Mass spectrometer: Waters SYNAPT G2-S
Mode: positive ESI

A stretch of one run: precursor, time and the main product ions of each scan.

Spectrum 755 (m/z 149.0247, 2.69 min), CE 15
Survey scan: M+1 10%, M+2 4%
(132.080 100)  (120.067 78)  (80.981 69)  (77.041 60)  (107.069 59)  (122.013 28)  (122.061 26)

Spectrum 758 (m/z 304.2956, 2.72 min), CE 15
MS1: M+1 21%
(304.295 100)  (212.236 31)  (212.232 19)  (91.053 16)  (217.016 5)  (114.109 3)  (213.238 3)  (92.056 3)  (200.053 3)  (116.932 3)

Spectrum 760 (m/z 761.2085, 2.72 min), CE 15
(761.208 100)  (281.048 93)  (283.045 81)  (343.008 46)  (341.014 40)  (282.050 38)  (430.085 26)  (328.962 24)  (417.030 21)  (284.043 18)

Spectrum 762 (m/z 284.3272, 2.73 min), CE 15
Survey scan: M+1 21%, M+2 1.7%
(284.327 100)  (166.086 23)  (204.982 11)  (202.966 10)  (174.125 9)  (134.943 9)  (120.080 8)  (240.229 5)  (226.212 5)  (233.084 5)

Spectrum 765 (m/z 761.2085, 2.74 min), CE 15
(283.044 100)  (281.047 98)  (761.210 88)  (282.047 72)  (341.012 56)  (357.062 52)  (284.044 44)  (505.095 38)  (343.004 36)  (343.012 36)

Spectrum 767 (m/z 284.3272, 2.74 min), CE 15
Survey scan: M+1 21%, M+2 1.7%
(284.328 100)  (204.981 14)  (116.929 11)  (236.948 10)  (226.210 8)  (160.098 7)  (268.117 7)  (138.127 6)  (175.146 6)  (242.151 5)

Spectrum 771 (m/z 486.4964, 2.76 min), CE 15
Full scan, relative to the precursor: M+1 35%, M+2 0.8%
(486.497 100)  (394.435 35)  (395.439 13)  (212.235 10)  (240.265 8)  (241.267 3)  (198.220 2)  (240.273 2)  (303.128 1)  (91.054 1)

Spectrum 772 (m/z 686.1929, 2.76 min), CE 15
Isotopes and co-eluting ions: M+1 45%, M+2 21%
(341.013 100)  (343.011 65)  (429.083 64)  (686.197 64)  (356.068 60)  (342.013 58)  (355.065 54)  (431.082 53)  (221.083 49)  (152.864 47)

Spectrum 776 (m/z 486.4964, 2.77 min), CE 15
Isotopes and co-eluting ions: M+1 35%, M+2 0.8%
(486.497 100)  (394.435 36)  (240.266 13)  (395.437 11)  (212.238 8)  (394.423 5)  (91.053 4)  (212.231 3)  (394.459 2)  (338.374 1)

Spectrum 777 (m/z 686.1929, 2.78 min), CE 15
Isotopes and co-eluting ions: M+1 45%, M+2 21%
(342.015 100)  (341.014 80)  (686.194 73)  (343.015 64)  (429.084 46)  (207.031 43)  (431.082 42)  (430.084 36)  (432.085 33)  (221.082 32)

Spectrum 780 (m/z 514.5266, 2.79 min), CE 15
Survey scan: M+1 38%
(514.527 100)  (422.466 47)  (240.266 19)  (423.470 14)  (423.480 4)  (241.269 3)  (226.248 2)  (292.136 2)  (114.091 2)  (241.265 2)

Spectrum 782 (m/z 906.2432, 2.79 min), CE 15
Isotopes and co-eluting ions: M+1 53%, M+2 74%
(355.065 100)  (341.012 53)  (281.046 51)  (429.079 49)  (906.235 34)  (207.029 33)  (431.085 31)  (266.992 26)  (221.084 20)  (342.011 17)

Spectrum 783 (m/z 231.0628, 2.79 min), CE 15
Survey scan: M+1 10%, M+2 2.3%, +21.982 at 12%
(212.089 100)  (97.089 84)  (176.139 77)  (187.107 77)  (148.084 72)  (214.072 70)  (146.062 67)  (147.062 67)  (215.127 67)  (186.026 63)

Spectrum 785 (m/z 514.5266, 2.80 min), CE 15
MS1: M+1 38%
(514.527 100)  (422.466 35)  (423.470 18)  (240.265 16)  (424.477 3)  (226.249 2)  (241.267 2)  (91.053 1)  (499.252 1)  (241.909 1)

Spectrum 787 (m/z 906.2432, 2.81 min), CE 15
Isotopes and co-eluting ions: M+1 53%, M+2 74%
(429.083 100)  (341.014 73)  (221.080 63)  (906.239 61)  (355.067 61)  (430.083 59)  (281.047 46)  (355.059 45)  (207.029 24)  (356.063 22)

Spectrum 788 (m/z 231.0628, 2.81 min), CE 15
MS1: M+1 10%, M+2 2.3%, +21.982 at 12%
(176.080 100)  (170.065 68)  (157.064 51)  (217.156 50)  (178.073 46)  (161.106 44)  (134.942 34)  (188.113 34)  (183.099 32)  (189.150 32)

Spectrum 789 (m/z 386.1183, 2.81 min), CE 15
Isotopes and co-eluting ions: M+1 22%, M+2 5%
(386.121 100)  (296.325 25)  (199.134 13)  (346.173 13)  (232.113 11)  (327.149 8)  (266.095 8)  (369.110 7)  (148.991 7)  (95.085 7)

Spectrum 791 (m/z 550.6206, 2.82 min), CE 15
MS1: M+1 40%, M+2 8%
(550.621 100)  (298.343 9)  (543.587 2)  (386.987 2)  (397.051 1)  (402.126 1)  (407.456 1)  (417.891 1)  (534.890 1)  (435.952 1)

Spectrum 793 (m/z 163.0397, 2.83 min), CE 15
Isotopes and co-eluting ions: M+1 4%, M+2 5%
(149.025 100)  (126.028 57)  (107.057 46)  (107.068 41)  (121.098 22)

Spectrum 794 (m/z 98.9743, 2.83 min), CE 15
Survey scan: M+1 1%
(82.410 100)

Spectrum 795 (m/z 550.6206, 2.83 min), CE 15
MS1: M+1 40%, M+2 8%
(550.620 100)  (298.341 7)  (81.070 2)  (299.344 1)  (395.013 1)  (514.250 1)  (299.352 1)  (420.116 1)  (370.043 1)  (530.199 1)

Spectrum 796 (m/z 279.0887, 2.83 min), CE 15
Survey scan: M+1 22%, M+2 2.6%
(201.044 100)  (279.090 77)  (158.095 11)  (202.046 8)  (77.038 7)  (263.208 7)  (203.050 7)  (167.847 6)  (185.043 6)  (129.069 6)

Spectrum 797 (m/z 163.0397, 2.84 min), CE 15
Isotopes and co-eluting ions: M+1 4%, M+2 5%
(149.023 100)  (147.010 93)  (163.040 61)  (113.005 57)  (86.989 36)  (96.044 32)  (119.015 25)  (78.983 21)  (131.013 21)

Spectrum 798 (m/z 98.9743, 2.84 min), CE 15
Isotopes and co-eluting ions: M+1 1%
(76.023 100)

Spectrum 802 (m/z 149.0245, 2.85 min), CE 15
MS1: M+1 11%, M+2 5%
(121.028 100)  (77.168 69)  (135.104 69)  (132.074 35)  (55.378 29)

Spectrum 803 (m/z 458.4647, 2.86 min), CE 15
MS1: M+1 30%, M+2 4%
(458.464 100)  (366.406 70)  (212.234 36)  (367.408 26)  (213.242 9)  (249.149 6)  (448.944 5)  (252.094 5)  (213.233 5)  (93.069 4)

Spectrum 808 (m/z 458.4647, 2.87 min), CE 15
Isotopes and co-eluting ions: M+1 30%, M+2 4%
(458.466 100)  (366.403 68)  (212.235 25)  (367.409 22)  (265.896 5)  (91.054 5)  (162.128 4)  (371.904 3)  (372.083 3)  (200.233 3)

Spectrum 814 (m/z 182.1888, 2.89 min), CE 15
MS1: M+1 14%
(154.086 100)  (106.063 95)  (98.975 74)  (111.000 62)  (165.044 53)  (168.044 50)  (93.000 43)  (170.003 33)  (99.980 33)  (96.995 29)

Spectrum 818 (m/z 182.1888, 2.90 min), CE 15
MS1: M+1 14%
(182.187 100)  (168.043 71)  (83.084 60)  (143.082 55)  (152.066 52)  (106.006 45)  (103.102 43)  (98.059 40)  (171.108 40)  (106.064 40)

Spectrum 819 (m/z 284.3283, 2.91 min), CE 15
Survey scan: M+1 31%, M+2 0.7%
(284.327 100)  (241.226 14)  (241.166 12)  (186.971 11)  (268.133 10)  (116.929 10)  (222.990 9)  (184.955 7)  (186.125 7)  (95.083 7)

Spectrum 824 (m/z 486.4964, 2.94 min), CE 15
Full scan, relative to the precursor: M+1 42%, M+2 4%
(486.495 100)  (394.436 37)  (395.439 14)  (240.267 11)  (212.234 9)  (345.938 9)  (274.041 4)  (396.451 4)  (189.103 3)  (125.075 3)

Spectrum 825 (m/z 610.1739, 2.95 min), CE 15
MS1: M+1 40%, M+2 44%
(355.067 100)  (221.082 94)  (281.046 55)  (356.067 53)  (266.994 50)  (610.173 43)  (147.062 28)  (73.047 27)  (222.080 21)  (601.646 18)

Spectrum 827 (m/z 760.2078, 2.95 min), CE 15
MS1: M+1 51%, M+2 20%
(281.047 100)  (760.211 93)  (283.043 58)  (341.012 58)  (282.045 44)  (147.065 37)  (343.010 31)  (342.016 30)  (207.030 28)  (416.029 27)

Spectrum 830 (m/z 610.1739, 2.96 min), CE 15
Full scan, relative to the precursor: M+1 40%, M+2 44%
(355.067 100)  (266.996 57)  (267.998 43)  (221.081 42)  (357.062 37)  (281.047 34)  (356.064 27)  (400.976 26)  (147.062 22)  (222.083 20)

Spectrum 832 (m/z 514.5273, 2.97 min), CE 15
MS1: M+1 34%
(514.527 100)  (422.466 40)  (240.265 16)  (423.470 15)  (241.268 5)  (226.251 3)  (91.053 2)  (424.472 2)  (454.548 2)  (268.300 2)

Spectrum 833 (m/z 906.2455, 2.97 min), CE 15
(355.066 100)  (429.083 98)  (341.012 89)  (906.250 88)  (221.082 61)  (281.047 58)  (207.030 56)  (356.066 42)  (430.083 39)  (266.996 35)

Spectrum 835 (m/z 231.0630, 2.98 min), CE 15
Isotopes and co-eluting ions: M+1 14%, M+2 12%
(188.092 100)  (122.060 83)  (178.158 81)  (189.134 76)  (138.147 69)  (157.861 53)  (105.069 48)  (173.110 47)  (144.084 41)  (201.045 38)

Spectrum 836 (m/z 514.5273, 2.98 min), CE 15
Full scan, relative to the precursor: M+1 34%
(514.528 100)  (422.467 34)  (240.266 12)  (423.471 9)  (241.269 3)  (423.461 2)  (424.472 2)  (218.124 1)  (471.922 1)  (248.255 1)

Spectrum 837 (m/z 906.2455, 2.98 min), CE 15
(355.065 100)  (429.084 92)  (906.247 84)  (341.013 83)  (221.082 64)  (281.048 58)  (356.065 39)  (430.082 31)  (207.030 27)  (357.063 22)

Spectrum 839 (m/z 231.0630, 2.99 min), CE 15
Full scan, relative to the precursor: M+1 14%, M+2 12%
(193.014 100)  (106.066 79)  (122.096 67)  (152.997 67)  (160.990 56)  (188.133 56)  (119.015 52)  (143.074 51)  (135.098 43)  (184.077 43)

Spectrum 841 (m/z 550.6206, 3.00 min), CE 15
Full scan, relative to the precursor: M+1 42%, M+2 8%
(550.621 100)  (298.342 8)  (221.282 2)  (96.044 1)  (307.204 1)  (349.034 1)  (543.977 1)  (95.054 1)  (242.011 1)  (496.598 1)

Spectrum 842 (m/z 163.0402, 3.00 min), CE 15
(149.025 100)  (103.033 41)  (127.093 26)  (146.027 19)  (120.124 18)  (77.007 16)  (149.097 16)  (69.032 15)  (70.073 13)  (89.020 13)

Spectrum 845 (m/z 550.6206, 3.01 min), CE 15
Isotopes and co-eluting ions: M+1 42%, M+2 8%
(550.620 100)  (298.344 8)  (299.349 2)  (237.053 1)  (338.877 1)  (300.347 1)  (272.143 1)  (299.355 1)  (444.174 1)  (463.258 1)

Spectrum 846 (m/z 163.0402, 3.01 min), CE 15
(149.027 100)  (111.013 83)  (147.010 76)  (146.047 48)  (78.984 27)  (132.994 24)  (104.998 19)  (121.025 16)

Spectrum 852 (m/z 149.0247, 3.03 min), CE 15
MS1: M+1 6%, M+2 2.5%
(114.007 100)  (132.999 100)  (65.038 95)  (107.061 43)

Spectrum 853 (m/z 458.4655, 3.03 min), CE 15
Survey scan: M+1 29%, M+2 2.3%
(458.464 100)  (366.405 46)  (212.234 22)  (367.408 17)  (212.239 7)  (367.400 5)  (198.221 5)  (313.006 5)  (288.986 4)  (213.237 3)

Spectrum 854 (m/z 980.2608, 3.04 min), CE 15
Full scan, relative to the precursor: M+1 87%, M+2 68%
(281.048 100)  (980.267 64)  (341.013 57)  (355.065 48)  (221.081 36)  (429.082 35)  (207.029 31)  (430.085 29)  (503.100 22)  (415.030 21)

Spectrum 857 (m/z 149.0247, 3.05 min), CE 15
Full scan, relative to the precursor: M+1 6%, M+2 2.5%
(123.079 100)  (121.930 72)  (122.096 65)  (124.077 40)  (114.005 39)  (132.992 33)  (131.015 28)  (106.062 25)

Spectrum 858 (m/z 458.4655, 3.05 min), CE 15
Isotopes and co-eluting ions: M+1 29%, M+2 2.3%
(458.466 100)  (366.404 27)  (212.236 19)  (367.404 5)  (367.412 4)  (321.867 3)  (326.302 3)  (368.408 3)  (135.082 3)  (187.007 2)

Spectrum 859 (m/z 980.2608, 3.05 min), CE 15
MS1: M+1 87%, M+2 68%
(281.049 100)  (221.082 50)  (429.085 49)  (341.014 49)  (980.265 46)  (503.101 45)  (355.063 41)  (980.249 27)  (207.031 25)  (355.070 22)

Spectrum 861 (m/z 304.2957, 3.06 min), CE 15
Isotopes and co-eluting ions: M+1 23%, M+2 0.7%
(304.297 100)  (212.236 27)  (212.232 13)  (91.053 11)  (213.238 9)  (186.969 8)  (301.040 7)  (204.981 6)  (297.955 5)  (218.154 5)

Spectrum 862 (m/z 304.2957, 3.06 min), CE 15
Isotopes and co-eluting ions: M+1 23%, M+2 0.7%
(304.296 100)  (212.233 38)  (91.053 27)  (212.240 10)  (186.971 7)  (204.982 7)  (145.997 5)  (297.313 5)  (263.167 5)  (152.025 4)

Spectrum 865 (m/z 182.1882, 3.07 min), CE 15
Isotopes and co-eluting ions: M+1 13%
(111.017 100)  (98.975 95)  (128.999 82)  (152.057 73)  (150.036 68)  (155.851 55)  (62.988 54)  (121.088 47)  (142.075 45)  (169.080 44)

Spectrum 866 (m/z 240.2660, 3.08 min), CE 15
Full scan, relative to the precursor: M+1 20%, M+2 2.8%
(158.094 100)  (140.967 92)  (213.034 68)  (91.054 65)  (165.820 62)  (133.098 55)  (191.005 54)  (200.138 49)  (171.089 48)  (170.042 43)

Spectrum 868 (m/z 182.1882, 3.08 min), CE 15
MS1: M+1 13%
(182.187 100)  (175.897 75)  (154.083 46)  (159.101 41)  (126.056 38)  (128.051 38)  (79.054 32)  (149.025 32)  (82.065 32)  (156.092 30)

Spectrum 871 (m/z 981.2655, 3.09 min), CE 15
(981.265 100)  (281.047 95)  (355.067 68)  (429.084 63)  (221.081 51)  (341.013 38)  (282.048 28)  (357.064 28)  (283.045 27)  (504.098 26)

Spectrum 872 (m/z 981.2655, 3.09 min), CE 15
(981.261 100)  (429.083 95)  (341.012 94)  (281.047 86)  (355.066 64)  (221.081 47)  (207.031 42)  (283.044 39)  (282.048 37)  (503.102 29)

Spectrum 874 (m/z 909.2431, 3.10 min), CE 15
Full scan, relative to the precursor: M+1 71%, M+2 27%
(909.243 100)  (357.064 77)  (341.012 65)  (355.065 65)  (431.083 64)  (429.083 62)  (281.047 56)  (343.012 56)  (356.068 35)  (342.013 35)

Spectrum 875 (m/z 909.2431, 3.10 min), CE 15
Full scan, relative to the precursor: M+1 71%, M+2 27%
(909.241 100)  (281.047 59)  (357.062 57)  (430.083 53)  (343.013 50)  (221.081 42)  (429.080 32)  (356.062 31)  (355.068 30)  (909.255 29)

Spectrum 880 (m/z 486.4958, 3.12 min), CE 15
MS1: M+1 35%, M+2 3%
(486.496 100)  (394.435 37)  (395.435 12)  (212.236 10)  (240.266 8)  (295.734 6)  (135.078 5)  (396.441 5)  (223.142 5)  (242.040 5)

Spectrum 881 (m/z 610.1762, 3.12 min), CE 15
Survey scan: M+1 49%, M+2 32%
(355.063 100)  (356.065 58)  (266.995 48)  (281.042 28)  (281.051 27)  (221.079 25)  (610.173 23)  (282.046 20)  (355.074 17)  (73.048 15)

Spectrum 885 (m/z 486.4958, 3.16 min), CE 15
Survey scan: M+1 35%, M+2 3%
(486.498 100)  (394.435 50)  (395.439 19)  (212.237 10)  (240.266 7)  (339.908 6)  (152.106 5)  (396.441 4)  (214.123 4)  (227.155 3)

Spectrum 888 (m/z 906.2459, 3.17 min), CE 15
(341.013 100)  (906.249 94)  (355.064 93)  (429.082 91)  (281.048 66)  (221.081 62)  (342.014 35)  (430.085 35)  (356.067 34)  (431.079 26)

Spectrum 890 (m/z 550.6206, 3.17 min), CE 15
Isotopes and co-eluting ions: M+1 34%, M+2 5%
(550.620 100)  (298.344 3)  (299.346 3)  (360.995 2)  (540.897 1)  (298.336 1)  (356.959 1)  (533.368 1)  (296.326 1)  (462.499 1)

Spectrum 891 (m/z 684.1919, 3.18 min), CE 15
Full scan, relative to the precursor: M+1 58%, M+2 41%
(341.014 100)  (429.084 47)  (684.197 34)  (266.996 31)  (355.067 30)  (342.013 26)  (207.030 25)  (356.064 21)  (147.064 18)  (430.083 17)

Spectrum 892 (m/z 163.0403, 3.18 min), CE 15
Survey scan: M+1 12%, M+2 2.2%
(149.026 100)  (146.022 21)  (150.016 17)  (117.070 14)  (122.096 12)  (98.961 12)  (148.120 9)

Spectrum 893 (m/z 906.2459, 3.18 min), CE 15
(355.065 100)  (429.083 84)  (341.013 73)  (906.246 69)  (281.048 57)  (221.081 57)  (430.082 46)  (356.066 30)  (266.995 28)  (207.029 27)

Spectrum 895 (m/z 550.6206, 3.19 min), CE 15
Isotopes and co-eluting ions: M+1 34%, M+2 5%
(550.620 100)  (298.340 8)  (298.349 3)  (296.333 3)  (299.344 2)  (255.234 1)  (296.327 1)  (506.229 1)  (357.232 1)  (394.862 1)

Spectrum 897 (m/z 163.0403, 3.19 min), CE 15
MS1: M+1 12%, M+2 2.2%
(149.022 100)  (149.026 88)  (122.071 49)  (113.004 35)  (135.092 20)  (119.015 13)  (113.008 6)

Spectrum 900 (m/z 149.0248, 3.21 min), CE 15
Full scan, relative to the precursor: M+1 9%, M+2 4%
(132.994 100)  (134.048 93)  (134.156 51)  (65.038 43)  (52.073 36)  (149.028 35)  (96.995 33)

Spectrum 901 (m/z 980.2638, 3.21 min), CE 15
(281.047 100)  (341.014 62)  (355.066 60)  (980.260 59)  (221.081 50)  (429.082 44)  (207.031 27)  (282.049 25)  (430.084 24)  (342.013 23)

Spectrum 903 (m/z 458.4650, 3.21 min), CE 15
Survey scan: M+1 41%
(458.465 100)  (366.406 29)  (367.408 23)  (212.235 19)  (366.397 10)  (368.417 6)  (298.111 5)  (213.127 4)  (209.104 4)  (220.128 3)

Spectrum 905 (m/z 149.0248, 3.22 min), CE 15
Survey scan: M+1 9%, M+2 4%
(89.631 100)  (127.141 91)

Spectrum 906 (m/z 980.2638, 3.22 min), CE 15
(281.048 100)  (355.065 85)  (980.264 69)  (429.082 52)  (221.082 42)  (341.015 38)  (430.081 23)  (147.064 21)  (282.051 21)  (283.047 17)

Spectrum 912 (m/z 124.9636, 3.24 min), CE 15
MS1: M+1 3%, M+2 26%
(72.151 100)  (83.967 87)  (82.063 65)  (88.650 65)  (103.108 65)

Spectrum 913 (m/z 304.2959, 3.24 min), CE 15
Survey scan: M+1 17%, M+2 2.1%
(304.297 100)  (212.235 41)  (91.054 20)  (213.236 4)  (230.035 4)  (89.005 4)  (78.985 3)  (123.081 3)  (202.998 3)  (262.123 3)

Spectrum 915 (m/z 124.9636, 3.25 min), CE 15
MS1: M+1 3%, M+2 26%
(101.423 100)  (98.155 43)

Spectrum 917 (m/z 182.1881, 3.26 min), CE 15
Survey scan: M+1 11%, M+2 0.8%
(182.190 100)  (90.046 22)  (94.878 21)  (140.061 18)  (78.032 17)  (102.912 16)  (98.058 15)  (93.088 14)  (168.045 14)  (172.996 13)

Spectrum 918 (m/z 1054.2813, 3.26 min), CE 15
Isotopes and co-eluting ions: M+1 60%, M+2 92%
(355.064 100)  (281.047 95)  (1054.287 65)  (221.081 53)  (341.014 42)  (356.063 35)  (207.030 34)  (429.082 34)  (503.097 30)  (282.051 19)

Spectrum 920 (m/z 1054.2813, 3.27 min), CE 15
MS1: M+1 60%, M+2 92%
(355.065 100)  (281.048 44)  (1054.284 40)  (221.082 33)  (207.028 21)  (429.085 19)  (341.012 19)  (356.066 19)  (430.082 13)  (283.044 12)

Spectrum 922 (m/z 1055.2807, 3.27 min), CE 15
(355.064 100)  (1055.280 82)  (281.048 81)  (221.081 50)  (356.067 36)  (357.063 32)  (429.081 30)  (341.015 25)  (980.269 22)  (415.032 22)

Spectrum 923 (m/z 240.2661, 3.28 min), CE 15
(240.265 100)  (222.170 30)  (198.128 29)  (67.053 25)  (119.086 25)  (208.073 22)  (182.103 20)  (184.036 18)  (157.063 17)  (175.125 16)

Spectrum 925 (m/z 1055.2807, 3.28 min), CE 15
(1055.287 100)  (355.065 88)  (281.048 79)  (341.014 54)  (221.081 52)  (429.083 52)  (356.065 49)  (207.030 27)  (503.103 26)  (282.051 26)

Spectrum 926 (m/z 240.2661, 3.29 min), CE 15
(240.265 100)  (91.053 25)  (190.995 15)  (51.895 12)  (153.064 12)  (224.110 11)  (198.111 11)  (213.028 10)  (192.000 9)  (118.075 8)

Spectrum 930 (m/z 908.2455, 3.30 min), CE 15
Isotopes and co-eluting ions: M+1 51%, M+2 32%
(908.246 100)  (355.065 82)  (341.013 72)  (221.081 66)  (429.083 55)  (281.047 52)  (356.066 45)  (343.009 39)  (430.087 38)  (431.080 38)

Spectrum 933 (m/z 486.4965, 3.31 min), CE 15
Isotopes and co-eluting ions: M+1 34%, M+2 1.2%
(486.497 100)  (394.437 44)  (240.266 31)  (395.441 20)  (212.234 13)  (339.730 8)  (400.982 7)  (85.876 6)  (350.233 6)  (395.433 6)

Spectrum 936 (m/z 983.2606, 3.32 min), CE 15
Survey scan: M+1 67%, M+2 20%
(983.263 100)  (281.048 96)  (282.047 55)  (357.065 40)  (430.082 39)  (283.047 33)  (431.086 29)  (432.085 29)  (355.067 29)  (341.011 28)

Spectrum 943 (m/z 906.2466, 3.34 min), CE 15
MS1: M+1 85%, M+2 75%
(355.065 100)  (429.083 99)  (341.014 93)  (906.244 88)  (281.047 61)  (221.081 47)  (356.067 45)  (430.084 32)  (207.029 31)  (266.996 30)

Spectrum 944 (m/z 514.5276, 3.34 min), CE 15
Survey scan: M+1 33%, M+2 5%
(514.528 100)  (422.466 36)  (240.265 18)  (423.471 16)  (91.054 4)  (241.267 4)  (484.183 3)  (424.471 3)  (136.062 2)  (261.127 2)

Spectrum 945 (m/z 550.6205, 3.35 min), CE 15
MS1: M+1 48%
(550.622 100)  (298.343 7)  (480.341 5)  (445.298 2)  (296.326 2)  (278.100 1)  (299.341 1)  (312.365 1)  (60.896 1)  (325.209 1)

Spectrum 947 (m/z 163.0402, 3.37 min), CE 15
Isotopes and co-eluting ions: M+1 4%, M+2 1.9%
(149.024 100)  (86.989 72)  (163.043 55)  (121.024 53)  (113.001 51)  (133.069 31)  (100.958 27)  (130.845 27)  (98.959 24)  (147.006 22)

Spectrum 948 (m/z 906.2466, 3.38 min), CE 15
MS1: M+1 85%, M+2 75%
(355.066 100)  (429.081 92)  (341.013 84)  (906.244 62)  (281.048 62)  (356.064 45)  (430.083 42)  (221.081 40)  (207.030 27)  (431.081 16)

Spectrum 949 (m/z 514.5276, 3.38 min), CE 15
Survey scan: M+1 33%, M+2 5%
(514.528 100)  (422.466 38)  (240.265 19)  (423.470 12)  (241.269 5)  (161.093 3)  (261.124 2)  (319.310 2)  (149.134 2)  (300.137 2)

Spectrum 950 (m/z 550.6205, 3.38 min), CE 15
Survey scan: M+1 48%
(550.621 100)  (298.343 3)  (520.739 1)  (515.192 1)  (383.311 1)  (258.053 1)  (467.105 1)  (515.214 1)  (508.192 1)  (457.157 1)

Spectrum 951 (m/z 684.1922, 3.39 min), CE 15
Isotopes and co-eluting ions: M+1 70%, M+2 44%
(341.012 100)  (429.083 58)  (221.082 50)  (684.193 45)  (207.029 43)  (355.065 39)  (342.014 37)  (430.083 33)  (281.048 27)  (356.062 20)

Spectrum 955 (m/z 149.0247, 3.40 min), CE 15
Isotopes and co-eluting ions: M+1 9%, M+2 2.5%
(135.056 100)  (107.014 46)  (59.904 26)  (149.024 22)  (130.993 19)  (81.070 16)

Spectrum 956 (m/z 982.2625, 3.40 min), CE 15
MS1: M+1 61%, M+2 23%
(281.047 100)  (982.268 96)  (355.064 61)  (221.083 56)  (341.012 44)  (982.249 42)  (429.082 42)  (431.082 36)  (283.043 35)  (504.103 35)

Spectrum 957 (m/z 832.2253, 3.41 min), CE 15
(355.066 100)  (281.048 79)  (832.227 76)  (356.066 62)  (266.996 40)  (221.082 38)  (341.012 37)  (357.063 31)  (207.030 17)  (415.028 17)

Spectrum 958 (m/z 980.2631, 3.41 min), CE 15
(281.047 100)  (980.264 71)  (341.012 68)  (355.065 45)  (429.081 42)  (221.081 39)  (503.101 35)  (282.047 30)  (207.029 27)  (356.066 21)

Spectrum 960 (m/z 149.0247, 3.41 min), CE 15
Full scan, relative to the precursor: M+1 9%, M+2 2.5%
(77.040 100)  (133.085 60)

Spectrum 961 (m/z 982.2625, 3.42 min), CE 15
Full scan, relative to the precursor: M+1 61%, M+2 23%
(281.047 100)  (982.259 85)  (355.066 44)  (429.084 41)  (221.082 37)  (341.012 34)  (282.048 31)  (283.046 29)  (356.068 29)  (343.012 26)

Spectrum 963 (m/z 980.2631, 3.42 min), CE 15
(281.047 100)  (980.263 76)  (341.013 68)  (429.082 60)  (355.064 59)  (221.081 56)  (282.047 33)  (503.099 32)  (207.030 28)  (147.064 20)

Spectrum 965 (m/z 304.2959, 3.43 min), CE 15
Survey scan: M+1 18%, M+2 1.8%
(304.295 100)  (91.053 42)  (212.236 37)  (213.239 9)  (128.850 8)  (64.905 5)  (138.087 5)  (154.081 4)  (70.899 4)  (261.221 4)

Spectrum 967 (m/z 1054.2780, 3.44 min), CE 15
(355.064 100)  (281.046 64)  (221.082 59)  (1054.281 59)  (341.013 42)  (356.066 40)  (429.084 29)  (503.102 17)  (357.062 16)  (282.049 15)

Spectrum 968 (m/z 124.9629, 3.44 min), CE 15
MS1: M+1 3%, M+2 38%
(70.278 100)  (67.177 85)  (102.045 59)  (62.806 47)  (93.419 24)

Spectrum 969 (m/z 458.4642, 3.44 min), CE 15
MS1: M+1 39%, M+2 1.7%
(458.465 100)  (366.406 43)  (366.399 30)  (212.235 24)  (367.409 20)  (91.052 10)  (58.065 7)  (148.073 6)  (200.146 5)  (213.238 4)

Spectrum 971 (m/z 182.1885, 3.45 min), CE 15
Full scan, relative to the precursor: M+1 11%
(182.188 100)  (83.083 27)  (106.065 20)  (145.028 14)  (179.014 13)  (81.069 13)  (115.054 12)  (83.087 12)  (168.043 9)  (124.961 7)

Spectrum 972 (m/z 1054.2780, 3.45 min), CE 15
(355.065 100)  (281.047 61)  (1054.278 53)  (341.012 41)  (221.082 37)  (429.084 30)  (356.063 27)  (266.994 25)  (207.029 19)  (147.063 13)

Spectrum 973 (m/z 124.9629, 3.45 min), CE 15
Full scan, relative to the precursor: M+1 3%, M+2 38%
(85.425 100)

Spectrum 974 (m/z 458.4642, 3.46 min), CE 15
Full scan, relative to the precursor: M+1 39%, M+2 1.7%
(458.467 100)  (366.405 58)  (212.235 25)  (367.408 9)  (316.844 7)  (111.079 5)  (444.162 4)  (329.904 4)  (373.908 3)  (147.116 3)

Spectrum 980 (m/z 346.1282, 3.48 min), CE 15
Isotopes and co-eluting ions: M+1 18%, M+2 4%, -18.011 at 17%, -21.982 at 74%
(226.214 100)  (163.071 67)  (93.069 37)  (107.084 35)  (150.831 31)  (107.048 30)  (94.071 26)  (78.986 21)  (116.020 18)  (151.049 17)

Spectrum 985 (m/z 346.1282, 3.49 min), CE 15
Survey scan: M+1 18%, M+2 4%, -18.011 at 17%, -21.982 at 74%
(135.080 100)  (226.103 67)  (91.053 62)  (211.200 58)  (255.240 49)  (227.214 44)  (153.092 34)  (308.150 34)  (138.091 33)  (191.069 33)

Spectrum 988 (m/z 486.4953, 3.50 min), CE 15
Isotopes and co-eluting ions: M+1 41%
(486.495 100)  (394.435 38)  (395.437 27)  (240.266 8)  (241.268 6)  (406.810 5)  (212.236 5)  (226.250 4)  (280.348 4)  (212.104 4)

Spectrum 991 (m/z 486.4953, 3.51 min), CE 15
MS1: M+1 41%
(486.499 100)  (212.234 33)  (394.435 31)  (395.436 18)  (165.094 10)  (240.264 10)  (339.120 9)  (171.956 7)  (430.360 6)  (360.208 5)

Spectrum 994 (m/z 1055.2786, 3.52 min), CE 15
(355.066 100)  (1055.281 97)  (281.047 88)  (221.081 60)  (356.067 52)  (341.013 36)  (282.047 31)  (429.082 30)  (415.030 27)  (342.014 21)

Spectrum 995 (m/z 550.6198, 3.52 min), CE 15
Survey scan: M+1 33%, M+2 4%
(550.620 100)  (298.342 6)  (508.729 2)  (299.347 1)  (298.121 1)  (537.414 1)  (221.058 1)  (235.087 1)  (513.366 1)  (418.180 1)

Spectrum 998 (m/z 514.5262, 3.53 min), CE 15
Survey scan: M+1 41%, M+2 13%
(514.526 100)  (422.466 42)  (240.265 19)  (423.469 11)  (432.162 6)  (91.053 5)  (424.478 4)  (423.456 4)  (268.297 4)  (226.248 3)

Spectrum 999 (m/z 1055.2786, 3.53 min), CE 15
(281.048 100)  (355.066 74)  (1055.279 62)  (341.013 46)  (221.081 43)  (429.082 32)  (356.065 30)  (282.049 27)  (430.084 21)  (207.029 20)
